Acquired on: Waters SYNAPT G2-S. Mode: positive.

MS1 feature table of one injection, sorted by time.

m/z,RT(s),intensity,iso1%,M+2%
490.415,1071,5.5e2,-,-
320.088,1071,5.2e2,-,-
369.286,1071,4.0e2,-,-
472.281,1071,3.6e2,-,-
381.802,1071,6.7e2,-,-
531.321,1071,3.9e2,-,-
434.237,1071,6.0e2,-,-
370.294,1071,4.7e2,-,-
507.334,1071,3.6e2,-,-
452.425,1071,6.1e2,-,-
406.771,1071,4.1e2,-,-
421.777,1071,3.5e2,-,-
319.237,1071,3.4e2,-,-
481.827,1071,4.4e2,-,-
326.244,1072,4.7e2,-,-
353.356,1072,3.6e2,-,-
550.316,1073,4.8e2,-,-
329.250,1073,4.0e2,-,-
645.534,1073,3.9e2,-,-
279.094,1074,6.0e2,-,-
347.080,1074,6.4e2,-,-
552.376,1075,3.8e2,-,-
565.336,1075,3.9e2,-,-
224.065,1075,4.0e2,-,-
536.879,1076,4.4e2,-,-
657.216,1076,3.6e2,-,-
508.323,1076,3.5e2,-,-
606.470,1077,4.0e2,-,-
240.988,1077,5.7e2,-,-
559.389,1077,3.5e2,-,-
362.306,1077,5.9e2,-,-
353.352,1077,5.6e2,-,-
747.502,1077,3.7e2,-,-
268.301,1078,6.4e2,-,-
296.194,1078,3.5e2,-,-
434.249,1078,4.9e2,-,-
428.783,1078,6.1e2,-,-
500.379,1078,5.0e2,-,-
371.106,1078,4.6e2,-,-
382.292,1078,4.6e2,40,-
294.694,1078,4.2e2,-,-
467.281,1078,3.8e2,-,-
565.345,1079,5.4e2,-,-
337.360,1079,3.5e2,-,-
59.061,1079,5.2e2,-,-
481.323,1079,6.8e2,71,-
329.251,1079,4.7e2,-,-
474.325,1080,6.0e2,-,-
562.315,1080,3.7e2,-,-
304.240,1080,4.4e2,-,-
381.245,1080,3.6e2,-,-
267.001,1080,3.6e2,-,-
427.292,1080,3.5e2,-,-
460.316,1080,3.4e2,-,-
474.315,1080,4.5e2,-,-
353.055,1080,4.1e2,-,-
313.068,1080,3.8e2,-,-
481.820,1080,3.4e2,-,-
489.286,1080,4.4e2,-,-
636.298,1081,5.0e2,-,-
429.284,1081,4.6e2,-,-
559.886,1081,4.4e2,-,-
503.326,1081,3.9e2,-,-
407.267,1081,3.5e2,-,-
348.326,1081,4.3e2,-,-
341.272,1081,5.4e2,41,-
565.345,1081,5.0e2,-,-
544.848,1081,3.8e2,-,-
538.380,1081,3.5e2,-,-
551.324,1081,5.7e2,-,-
491.120,1081,4.3e2,-,-
320.087,1081,4.3e2,-,-
531.329,1081,3.7e2,-,-
366.240,1081,3.6e2,-,-
487.325,1081,3.5e2,-,-
305.035,1082,3.5e2,-,-
388.755,1082,6.5e2,-,-
519.319,1082,6.0e2,-,-
444.350,1082,4.3e2,-,-
551.388,1082,5.9e2,60,-
404.809,1082,4.2e2,-,-
428.779,1082,3.5e2,-,-
550.315,1083,6.1e2,-,-
466.818,1083,4.3e2,-,-
329.248,1083,3.6e2,-,-
565.336,1084,3.4e2,-,-
382.296,1084,3.4e2,-,-
452.819,1084,5.8e2,-,-
544.307,1085,4.8e2,44,-
540.368,1085,3.8e2,-,-
353.352,1085,4.7e2,-,-
525.413,1085,4.5e2,-,-
564.331,1085,5.3e2,-,-
367.928,1085,3.5e2,-,-
320.086,1086,3.7e2,-,-
351.199,1086,5.1e2,-,-
319.236,1086,3.5e2,-,-
294.219,1087,4.3e2,-,-
429.276,1087,4.1e2,-,-
744.499,1087,3.9e2,-,-
